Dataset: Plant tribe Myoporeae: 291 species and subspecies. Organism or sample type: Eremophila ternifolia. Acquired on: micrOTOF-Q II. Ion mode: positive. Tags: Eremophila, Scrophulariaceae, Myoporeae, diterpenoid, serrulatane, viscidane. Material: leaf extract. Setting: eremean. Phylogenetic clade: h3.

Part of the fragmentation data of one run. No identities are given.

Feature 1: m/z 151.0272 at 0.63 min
68.982 -> I=100, 110.010 -> I=39, 128.018 -> I=31, 66.019 -> I=25, 86.993 -> I=25, 70.978 -> I=17, 69.983 -> I=15, 82.013 -> I=14, 111.011 -> I=9, 68.018 -> I=8, 96.989 -> I=8, 88.991 -> I=6, 129.021 -> I=5, 67.021 -> I=5, 79.055 -> I=4, 97.988 -> I=3

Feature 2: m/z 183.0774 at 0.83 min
69.034 -> I=100, 83.049 -> I=34, 85.028 -> I=30, 81.035 -> I=16, 111.042 -> I=10, 81.071 -> I=9, 65.037 -> I=9, 71.047 -> I=9, 99.049 -> I=9, 87.044 -> I=8, 119.051 -> I=7, 79.050 -> I=7, 129.054 -> I=7, 91.055 -> I=6, 92.057 -> I=6, 95.047 -> I=6, 82.037 -> I=6, 81.090 -> I=6, 73.028 -> I=5, 107.047 -> I=5

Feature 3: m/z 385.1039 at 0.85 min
205.068 -> I=100, 385.107 -> I=61, 203.051 -> I=14, 202.053 -> I=5, 205.144 -> I=5, 261.131 -> I=3

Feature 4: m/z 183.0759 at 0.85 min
69.033 -> I=100, 83.049 -> I=41, 85.027 -> I=33, 91.055 -> I=31, 81.036 -> I=17, 81.068 -> I=16, 107.053 -> I=16, 79.054 -> I=15, 119.050 -> I=13, 95.049 -> I=13, 111.041 -> I=12, 99.044 -> I=11, 137.068 -> I=10, 71.013 -> I=10, 70.044 -> I=8, 109.064 -> I=7, 67.056 -> I=6, 103.040 -> I=6, 147.050 -> I=6, 87.045 -> I=6, 129.056 -> I=5, 92.067 -> I=5

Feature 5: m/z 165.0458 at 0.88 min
91.054 -> I=100, 79.055 -> I=55, 81.068 -> I=41, 77.042 -> I=27, 107.048 -> I=25, 65.039 -> I=18, 119.050 -> I=17, 95.048 -> I=16, 67.053 -> I=15, 94.042 -> I=15, 81.033 -> I=12, 109.063 -> I=12, 92.057 -> I=9, 147.035 -> I=9, 71.012 -> I=8, 93.069 -> I=7, 89.038 -> I=6, 121.072 -> I=5, 78.044 -> I=5, 54.051 -> I=5, 105.047 -> I=5, 93.031 -> I=5

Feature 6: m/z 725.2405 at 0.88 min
183.066 -> I=100, 165.055 -> I=57, 201.077 -> I=11, 267.085 -> I=10, 184.071 -> I=10, 123.045 -> I=8, 145.050 -> I=8, 163.059 -> I=8, 166.057 -> I=7, 365.116 -> I=6, 309.098 -> I=6, 119.047 -> I=5, 327.103 -> I=4, 147.045 -> I=4, 347.110 -> I=4, 345.120 -> I=4, 137.059 -> I=4, 185.075 -> I=3, 202.078 -> I=3, 97.031 -> I=2, 366.095 -> I=2

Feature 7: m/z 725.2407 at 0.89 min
183.066 -> I=100, 165.054 -> I=49, 267.089 -> I=13, 123.041 -> I=12, 201.076 -> I=9, 166.060 -> I=7, 184.072 -> I=7, 167.072 -> I=6, 325.115 -> I=6, 385.113 -> I=6, 147.044 -> I=6, 163.061 -> I=5, 145.049 -> I=4, 365.106 -> I=4, 345.118 -> I=4, 309.105 -> I=3, 137.064 -> I=3, 327.110 -> I=3, 50.003 -> I=3, 185.108 -> I=3, 119.077 -> I=3, 385.173 -> I=3

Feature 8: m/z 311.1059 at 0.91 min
131.049 -> I=100, 149.061 -> I=52, 103.056 -> I=28, 85.028 -> I=24, 132.053 -> I=13, 104.054 -> I=5, 127.040 -> I=5, 150.065 -> I=5, 198.076 -> I=5, 81.033 -> I=4, 91.054 -> I=4, 69.032 -> I=4, 97.030 -> I=4, 196.172 -> I=3, 107.051 -> I=3, 136.114 -> I=3, 134.098 -> I=3, 121.062 -> I=3, 129.048 -> I=3, 182.093 -> I=3, 95.052 -> I=3, 266.114 -> I=3

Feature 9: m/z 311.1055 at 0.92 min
131.049 -> I=100, 149.061 -> I=50, 103.055 -> I=29, 85.028 -> I=21, 132.051 -> I=10, 196.174 -> I=6, 97.031 -> I=5, 150.061 -> I=5, 69.033 -> I=5, 77.040 -> I=5, 61.029 -> I=4, 107.048 -> I=4, 104.058 -> I=4, 127.041 -> I=4, 81.034 -> I=4, 145.049 -> I=4, 87.080 -> I=3, 109.028 -> I=3, 183.074 -> I=3, 121.058 -> I=3, 147.065 -> I=3, 194.170 -> I=3

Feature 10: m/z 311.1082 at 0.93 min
131.049 -> I=100, 149.061 -> I=44, 103.055 -> I=42, 85.029 -> I=20, 132.052 -> I=8, 150.060 -> I=7, 69.035 -> I=6, 145.048 -> I=6, 104.060 -> I=5, 147.042 -> I=5, 196.171 -> I=5, 97.039 -> I=5, 151.065 -> I=4, 198.066 -> I=4, 82.037 -> I=4, 248.040 -> I=4, 81.032 -> I=4, 71.051 -> I=3, 123.048 -> I=3, 61.026 -> I=3, 91.044 -> I=3, 109.029 -> I=3

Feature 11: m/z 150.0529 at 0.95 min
103.054 -> I=100, 77.038 -> I=48, 91.055 -> I=23, 131.047 -> I=15, 107.049 -> I=9, 123.082 -> I=9, 93.076 -> I=6, 104.058 -> I=5, 105.070 -> I=5, 108.055 -> I=5, 65.036 -> I=4, 122.059 -> I=4, 102.052 -> I=4, 134.054 -> I=4, 90.052 -> I=4, 80.025 -> I=4, 95.052 -> I=4, 78.043 -> I=3, 121.065 -> I=3, 132.051 -> I=3, 78.060 -> I=3, 119.044 -> I=3

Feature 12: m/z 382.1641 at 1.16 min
167.070 -> I=100, 121.062 -> I=21, 149.059 -> I=20, 168.070 -> I=12, 107.047 -> I=12, 139.078 -> I=8, 85.024 -> I=8, 125.058 -> I=7, 137.060 -> I=6, 201.026 -> I=6, 167.142 -> I=6, 165.050 -> I=5, 77.035 -> I=5, 82.036 -> I=4, 224.230 -> I=4, 126.060 -> I=4

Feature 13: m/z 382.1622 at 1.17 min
167.071 -> I=100, 149.058 -> I=28, 121.065 -> I=15, 139.075 -> I=9, 81.035 -> I=9, 168.075 -> I=9, 125.058 -> I=8, 107.049 -> I=6, 122.068 -> I=5, 85.027 -> I=4, 137.056 -> I=4, 183.069 -> I=4

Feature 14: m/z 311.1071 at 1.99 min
131.050 -> I=100, 103.053 -> I=58, 149.060 -> I=55, 85.028 -> I=38, 69.034 -> I=16, 97.027 -> I=10, 132.054 -> I=9, 150.062 -> I=8, 145.047 -> I=7, 81.032 -> I=6, 149.025 -> I=5, 87.033 -> I=5, 97.071 -> I=5

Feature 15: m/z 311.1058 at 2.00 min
131.050 -> I=100, 149.059 -> I=62, 103.054 -> I=30, 85.028 -> I=13, 132.052 -> I=12, 69.032 -> I=11, 150.063 -> I=10, 81.032 -> I=8, 104.057 -> I=6, 127.039 -> I=6, 145.062 -> I=6, 61.025 -> I=5, 77.035 -> I=4, 121.071 -> I=4

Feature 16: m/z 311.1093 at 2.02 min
131.049 -> I=100, 149.060 -> I=67, 85.027 -> I=29, 103.055 -> I=28, 132.049 -> I=19, 97.026 -> I=13, 69.033 -> I=7, 125.099 -> I=6, 104.055 -> I=6, 277.342 -> I=4, 70.035 -> I=4, 145.051 -> I=4

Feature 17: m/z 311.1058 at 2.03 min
131.049 -> I=100, 149.059 -> I=70, 103.055 -> I=42, 85.028 -> I=31, 69.033 -> I=12, 81.029 -> I=10, 132.054 -> I=9, 91.037 -> I=8, 97.028 -> I=7, 150.062 -> I=5, 127.040 -> I=5, 145.047 -> I=4, 109.031 -> I=4

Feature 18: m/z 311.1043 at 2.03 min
131.048 -> I=100, 149.060 -> I=46, 103.055 -> I=45, 85.027 -> I=34, 97.028 -> I=10, 91.039 -> I=8, 150.061 -> I=7, 132.053 -> I=7, 69.036 -> I=6, 81.034 -> I=5, 86.031 -> I=4, 127.043 -> I=4, 150.097 -> I=4, 95.070 -> I=4, 145.055 -> I=3

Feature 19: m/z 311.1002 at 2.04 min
131.049 -> I=100, 149.062 -> I=62, 103.054 -> I=32, 85.026 -> I=24, 132.053 -> I=12, 150.061 -> I=7, 81.032 -> I=7, 104.054 -> I=6, 127.042 -> I=6, 91.038 -> I=5, 69.032 -> I=5, 97.030 -> I=5, 145.049 -> I=4, 109.026 -> I=3, 262.109 -> I=3, 164.104 -> I=3

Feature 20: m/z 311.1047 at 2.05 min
131.048 -> I=100, 149.059 -> I=37, 103.055 -> I=24, 85.030 -> I=15, 97.025 -> I=10, 132.052 -> I=10, 150.065 -> I=7, 69.036 -> I=6, 77.035 -> I=5, 145.058 -> I=4, 104.059 -> I=3, 73.027 -> I=3, 81.032 -> I=3, 127.040 -> I=3, 161.058 -> I=3

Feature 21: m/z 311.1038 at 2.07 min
131.049 -> I=100, 149.060 -> I=49, 85.028 -> I=27, 103.053 -> I=20, 97.027 -> I=10, 87.043 -> I=8, 127.035 -> I=5, 145.049 -> I=5, 150.062 -> I=5, 132.050 -> I=4, 69.032 -> I=4, 103.872 -> I=4, 81.032 -> I=3, 73.030 -> I=3, 153.136 -> I=3

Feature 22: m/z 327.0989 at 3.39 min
147.043 -> I=100, 165.054 -> I=48, 85.028 -> I=25, 148.047 -> I=17, 119.052 -> I=11, 91.050 -> I=7, 166.061 -> I=5, 120.055 -> I=5, 121.059 -> I=4, 97.031 -> I=3, 109.027 -> I=3, 137.064 -> I=3, 239.081 -> I=3

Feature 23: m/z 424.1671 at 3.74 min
167.070 -> I=100, 149.061 -> I=39, 168.074 -> I=12, 121.066 -> I=6, 305.120 -> I=5, 167.174 -> I=4

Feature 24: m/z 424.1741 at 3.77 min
167.070 -> I=100, 149.060 -> I=26, 121.062 -> I=11, 93.070 -> I=11, 168.075 -> I=8, 139.072 -> I=4, 95.047 -> I=4, 401.035 -> I=3

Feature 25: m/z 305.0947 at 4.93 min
105.034 -> I=100, 91.054 -> I=29, 81.069 -> I=28, 109.067 -> I=19, 79.051 -> I=18, 119.050 -> I=14, 77.038 -> I=13, 123.046 -> I=13, 69.032 -> I=12, 106.038 -> I=11, 137.097 -> I=9, 155.055 -> I=7, 138.059 -> I=6, 137.062 -> I=6, 82.086 -> I=6, 147.041 -> I=5, 97.028 -> I=5, 93.067 -> I=5, 95.048 -> I=5

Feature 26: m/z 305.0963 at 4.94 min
105.033 -> I=100, 137.058 -> I=29, 119.048 -> I=25, 91.053 -> I=23, 81.072 -> I=18, 109.064 -> I=15, 79.055 -> I=14, 77.039 -> I=10, 165.060 -> I=10, 69.032 -> I=9, 123.045 -> I=8, 147.051 -> I=7, 106.036 -> I=6, 95.049 -> I=6

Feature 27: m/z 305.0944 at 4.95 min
105.034 -> I=100, 137.058 -> I=30, 91.055 -> I=29, 81.069 -> I=21, 119.049 -> I=18, 109.065 -> I=15, 79.052 -> I=13, 123.041 -> I=11, 77.041 -> I=10, 119.080 -> I=9, 166.072 -> I=9, 106.037 -> I=7, 165.059 -> I=6, 119.005 -> I=5, 82.067 -> I=5, 92.066 -> I=5

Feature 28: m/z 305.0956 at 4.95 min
105.033 -> I=100, 109.064 -> I=28, 81.068 -> I=21, 119.049 -> I=17, 91.054 -> I=17, 137.060 -> I=13, 165.057 -> I=11, 106.037 -> I=11, 79.056 -> I=11, 107.046 -> I=9, 71.009 -> I=8, 81.032 -> I=8, 123.043 -> I=6, 120.052 -> I=6, 77.038 -> I=6, 147.042 -> I=5, 146.090 -> I=5, 135.050 -> I=4

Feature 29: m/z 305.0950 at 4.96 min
105.033 -> I=100, 91.053 -> I=32, 81.069 -> I=31, 137.057 -> I=30, 109.065 -> I=28, 119.048 -> I=26, 95.049 -> I=12, 77.039 -> I=12, 79.054 -> I=10, 69.035 -> I=10, 165.056 -> I=9, 123.044 -> I=8, 107.055 -> I=8, 147.058 -> I=7, 65.040 -> I=6, 106.038 -> I=6, 148.078 -> I=5, 103.052 -> I=5, 146.072 -> I=5

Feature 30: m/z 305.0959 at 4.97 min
105.034 -> I=100, 81.069 -> I=32, 119.049 -> I=26, 91.053 -> I=25, 165.050 -> I=20, 137.060 -> I=19, 109.065 -> I=18, 79.055 -> I=15, 123.046 -> I=13, 107.053 -> I=12, 77.039 -> I=10, 81.043 -> I=10, 147.043 -> I=9, 95.049 -> I=8, 163.064 -> I=8, 106.038 -> I=6, 124.046 -> I=6, 120.050 -> I=6, 69.035 -> I=5

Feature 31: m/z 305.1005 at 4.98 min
105.034 -> I=100, 81.070 -> I=39, 91.057 -> I=33, 119.050 -> I=27, 77.035 -> I=22, 79.054 -> I=19, 109.069 -> I=17, 137.065 -> I=17, 165.055 -> I=14, 123.042 -> I=9, 147.043 -> I=8, 82.070 -> I=7, 166.048 -> I=6, 147.117 -> I=5

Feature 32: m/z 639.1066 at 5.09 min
463.087 -> I=100, 287.054 -> I=22, 464.094 -> I=20, 163.041 -> I=10, 465.097 -> I=6, 464.178 -> I=6, 463.255 -> I=4

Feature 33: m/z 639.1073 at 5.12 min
463.086 -> I=100, 464.096 -> I=20, 287.058 -> I=16, 163.038 -> I=7, 463.256 -> I=5, 288.047 -> I=4, 181.032 -> I=4, 465.092 -> I=3, 152.063 -> I=3, 325.087 -> I=3

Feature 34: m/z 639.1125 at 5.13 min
463.087 -> I=100, 639.116 -> I=53, 464.093 -> I=17, 287.056 -> I=13, 465.080 -> I=7, 163.037 -> I=7, 325.112 -> I=3, 465.159 -> I=3, 528.361 -> I=3, 328.955 -> I=2

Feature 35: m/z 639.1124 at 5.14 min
463.086 -> I=100, 639.117 -> I=40, 464.092 -> I=22, 287.059 -> I=15, 163.041 -> I=4, 465.090 -> I=3, 288.066 -> I=3, 153.081 -> I=3, 209.115 -> I=2

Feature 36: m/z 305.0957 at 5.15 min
105.034 -> I=100, 91.055 -> I=39, 81.068 -> I=35, 109.064 -> I=33, 137.060 -> I=31, 119.049 -> I=21, 79.054 -> I=20, 81.033 -> I=15, 165.051 -> I=15, 77.038 -> I=15, 95.050 -> I=15, 123.045 -> I=13, 71.012 -> I=11, 82.067 -> I=9, 106.039 -> I=8, 135.051 -> I=7, 131.095 -> I=7, 105.088 -> I=7, 120.050 -> I=6, 107.047 -> I=6, 78.053 -> I=6, 80.058 -> I=6

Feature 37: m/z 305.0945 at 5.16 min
105.034 -> I=100, 81.070 -> I=27, 91.054 -> I=27, 119.049 -> I=23, 79.056 -> I=20, 165.053 -> I=18, 137.062 -> I=18, 109.065 -> I=15, 106.034 -> I=10, 77.040 -> I=9, 123.044 -> I=8, 69.033 -> I=5, 67.050 -> I=5, 95.047 -> I=5, 141.943 -> I=4, 166.062 -> I=3, 120.056 -> I=3, 92.057 -> I=3

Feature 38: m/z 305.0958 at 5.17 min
105.034 -> I=100, 119.050 -> I=25, 81.070 -> I=24, 137.059 -> I=24, 91.055 -> I=22, 165.054 -> I=21, 109.063 -> I=21, 79.052 -> I=18, 77.038 -> I=11, 95.051 -> I=10, 106.035 -> I=9, 110.068 -> I=9, 123.044 -> I=8, 69.035 -> I=8, 147.041 -> I=7, 81.031 -> I=6, 78.055 -> I=4, 107.049 -> I=4, 166.060 -> I=4, 80.059 -> I=3, 92.062 -> I=3, 65.034 -> I=3

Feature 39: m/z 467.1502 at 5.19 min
105.032 -> I=100, 165.055 -> I=72, 303.046 -> I=32, 85.028 -> I=26, 119.047 -> I=26, 147.044 -> I=25, 137.060 -> I=21, 145.054 -> I=19, 120.044 -> I=13, 183.067 -> I=12, 91.051 -> I=11, 123.043 -> I=11, 304.053 -> I=10, 109.072 -> I=10, 287.101 -> I=8, 148.047 -> I=8, 106.035 -> I=8, 127.044 -> I=7, 99.041 -> I=7, 109.027 -> I=7, 79.057 -> I=6, 305.142 -> I=5

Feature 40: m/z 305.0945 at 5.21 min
105.033 -> I=100, 109.064 -> I=27, 81.069 -> I=27, 91.056 -> I=22, 137.058 -> I=21, 123.043 -> I=21, 119.049 -> I=20, 79.054 -> I=14, 165.055 -> I=11, 106.037 -> I=9, 147.040 -> I=8, 77.039 -> I=6, 69.033 -> I=6, 67.054 -> I=4, 142.060 -> I=4, 135.075 -> I=4, 123.088 -> I=3, 81.033 -> I=3, 80.056 -> I=3, 107.046 -> I=3, 165.111 -> I=3, 169.078 -> I=3

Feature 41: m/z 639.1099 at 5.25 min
463.085 -> I=100, 464.095 -> I=22, 287.054 -> I=11, 163.036 -> I=8, 287.091 -> I=5, 288.053 -> I=5, 465.097 -> I=4, 369.210 -> I=2

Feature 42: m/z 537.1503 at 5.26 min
163.039 -> I=100, 325.088 -> I=16, 177.056 -> I=13, 307.082 -> I=10, 164.043 -> I=8, 181.054 -> I=6, 355.090 -> I=5, 178.054 -> I=5, 219.093 -> I=3, 308.101 -> I=3, 205.101 -> I=3

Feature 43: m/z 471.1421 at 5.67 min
163.039 -> I=100, 85.028 -> I=39, 71.048 -> I=34, 129.054 -> I=17, 325.086 -> I=12, 164.042 -> I=12, 147.066 -> I=6, 181.049 -> I=4, 86.031 -> I=3, 87.042 -> I=3, 326.090 -> I=3, 165.047 -> I=2, 149.057 -> I=2

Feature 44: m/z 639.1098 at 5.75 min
163.040 -> I=100, 325.093 -> I=65, 463.086 -> I=53, 639.119 -> I=23, 464.091 -> I=14, 147.067 -> I=12, 85.026 -> I=10, 181.048 -> I=8, 309.094 -> I=7, 129.059 -> I=6, 326.138 -> I=5, 465.089 -> I=5, 471.166 -> I=5, 153.053 -> I=4, 483.437 -> I=4, 164.039 -> I=4, 291.079 -> I=3, 435.130 -> I=3, 287.057 -> I=3, 564.149 -> I=3, 71.049 -> I=3

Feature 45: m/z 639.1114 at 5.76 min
163.039 -> I=100, 325.092 -> I=74, 463.090 -> I=56, 639.121 -> I=37, 464.083 -> I=21, 287.058 -> I=16, 147.065 -> I=14, 129.055 -> I=9, 85.027 -> I=8, 464.163 -> I=8, 181.050 -> I=7, 471.205 -> I=5, 288.067 -> I=4, 225.090 -> I=4, 164.037 -> I=3, 464.332 -> I=3

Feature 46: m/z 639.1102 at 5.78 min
463.086 -> I=100, 163.040 -> I=91, 325.092 -> I=86, 639.116 -> I=54, 464.090 -> I=17, 129.052 -> I=13, 287.058 -> I=11, 465.079 -> I=6, 137.054 -> I=6, 153.069 -> I=6, 323.077 -> I=5, 147.070 -> I=5, 326.094 -> I=5, 86.031 -> I=5, 164.092 -> I=4, 288.047 -> I=4, 89.040 -> I=4, 85.027 -> I=4, 265.074 -> I=4, 136.073 -> I=3

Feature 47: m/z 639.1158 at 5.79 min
163.038 -> I=100, 325.095 -> I=80, 463.087 -> I=80, 287.059 -> I=18, 464.094 -> I=15, 147.066 -> I=10, 309.098 -> I=10, 85.027 -> I=10, 465.085 -> I=10, 129.054 -> I=8, 471.148 -> I=5, 149.053 -> I=4, 181.049 -> I=4, 164.036 -> I=4, 164.097 -> I=4, 71.048 -> I=3, 288.066 -> I=3, 466.074 -> I=3, 326.120 -> I=3

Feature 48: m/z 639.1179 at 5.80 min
163.039 -> I=100, 325.090 -> I=94, 463.086 -> I=90, 639.114 -> I=57, 464.085 -> I=27, 287.053 -> I=17, 129.051 -> I=15, 147.063 -> I=11, 309.081 -> I=10, 465.080 -> I=8, 85.028 -> I=5, 326.123 -> I=5, 165.042 -> I=5, 164.085 -> I=4, 307.082 -> I=4, 153.051 -> I=4, 172.072 -> I=4, 459.158 -> I=4, 71.050 -> I=4

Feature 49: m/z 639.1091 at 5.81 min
163.039 -> I=100, 325.091 -> I=84, 463.081 -> I=74, 464.100 -> I=22, 129.055 -> I=13, 287.061 -> I=12, 147.062 -> I=10, 71.052 -> I=6, 477.221 -> I=5, 465.142 -> I=5, 323.069 -> I=4, 153.054 -> I=4, 463.253 -> I=4, 273.114 -> I=3, 288.048 -> I=3

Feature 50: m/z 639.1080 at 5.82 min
163.039 -> I=100, 463.086 -> I=98, 325.091 -> I=79, 287.053 -> I=16, 464.093 -> I=16, 147.060 -> I=10, 85.028 -> I=9, 129.057 -> I=9, 309.105 -> I=6, 164.042 -> I=5, 137.020 -> I=4, 288.072 -> I=4, 471.155 -> I=4, 229.100 -> I=4, 495.091 -> I=4, 181.047 -> I=3, 165.046 -> I=3, 325.215 -> I=3

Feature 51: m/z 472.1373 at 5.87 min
163.038 -> I=100, 85.028 -> I=46, 71.049 -> I=29, 129.055 -> I=27, 147.065 -> I=13, 164.044 -> I=13, 325.092 -> I=11, 86.031 -> I=7, 181.047 -> I=6, 326.092 -> I=3, 145.026 -> I=2

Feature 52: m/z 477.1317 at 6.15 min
163.039 -> I=100, 325.088 -> I=21, 164.041 -> I=12, 97.025 -> I=10, 317.067 -> I=7, 326.097 -> I=6, 153.056 -> I=5, 181.054 -> I=5, 127.039 -> I=4, 265.071 -> I=4, 307.086 -> I=3, 145.029 -> I=3

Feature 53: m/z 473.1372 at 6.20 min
163.039 -> I=100, 149.062 -> I=13, 164.039 -> I=11, 131.050 -> I=9, 85.029 -> I=8, 307.074 -> I=7, 123.043 -> I=7, 283.105 -> I=6, 325.084 -> I=5, 133.064 -> I=4, 165.044 -> I=4, 109.028 -> I=4, 311.093 -> I=4, 71.049 -> I=3, 325.160 -> I=3, 175.046 -> I=3, 145.029 -> I=3, 154.066 -> I=3, 135.043 -> I=3, 163.105 -> I=3, 281.135 -> I=3, 181.044 -> I=2

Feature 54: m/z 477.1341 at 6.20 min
163.040 -> I=100, 325.092 -> I=18, 164.044 -> I=13, 153.053 -> I=8, 181.049 -> I=5, 97.030 -> I=5, 326.111 -> I=3, 107.051 -> I=3, 123.042 -> I=3, 215.070 -> I=2

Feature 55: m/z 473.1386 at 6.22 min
163.038 -> I=100, 164.041 -> I=12, 149.063 -> I=11, 123.044 -> I=7, 131.046 -> I=7, 307.089 -> I=7, 283.102 -> I=6, 311.090 -> I=6, 325.094 -> I=5, 85.029 -> I=4, 181.046 -> I=4, 133.071 -> I=3, 145.027 -> I=3, 127.037 -> I=3, 97.028 -> I=2, 233.058 -> I=2, 455.135 -> I=2, 81.031 -> I=2, 275.067 -> I=2

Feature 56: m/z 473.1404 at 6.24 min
163.039 -> I=100, 164.043 -> I=14, 149.059 -> I=10, 123.042 -> I=9, 307.074 -> I=8, 283.098 -> I=8, 131.049 -> I=6, 311.091 -> I=6, 325.092 -> I=5, 181.047 -> I=3, 109.045 -> I=3, 150.063 -> I=2, 127.042 -> I=2, 135.047 -> I=2, 293.084 -> I=2, 85.030 -> I=2, 103.055 -> I=2, 326.082 -> I=2

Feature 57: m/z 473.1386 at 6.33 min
163.039 -> I=100, 149.058 -> I=17, 164.042 -> I=11, 307.082 -> I=7, 311.088 -> I=7, 283.095 -> I=6, 325.089 -> I=5, 131.051 -> I=5, 123.047 -> I=4, 85.029 -> I=2

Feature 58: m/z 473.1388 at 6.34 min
163.040 -> I=100, 149.060 -> I=14, 164.041 -> I=10, 307.081 -> I=7, 283.096 -> I=5, 131.050 -> I=4, 123.044 -> I=4, 325.091 -> I=4, 311.092 -> I=4, 181.048 -> I=4, 145.030 -> I=3, 150.062 -> I=3, 127.038 -> I=2

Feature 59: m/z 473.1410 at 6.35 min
163.039 -> I=100, 149.060 -> I=15, 164.042 -> I=12, 131.047 -> I=7, 307.080 -> I=6, 283.100 -> I=5, 123.045 -> I=5, 311.092 -> I=4, 181.047 -> I=4, 85.028 -> I=3, 135.048 -> I=2, 145.026 -> I=2

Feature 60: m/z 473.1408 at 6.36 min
163.040 -> I=100, 149.059 -> I=15, 164.042 -> I=13, 307.083 -> I=7, 283.097 -> I=5, 123.045 -> I=5, 311.095 -> I=5, 131.049 -> I=5, 181.048 -> I=5, 325.095 -> I=3, 109.027 -> I=3, 145.030 -> I=3, 85.031 -> I=2
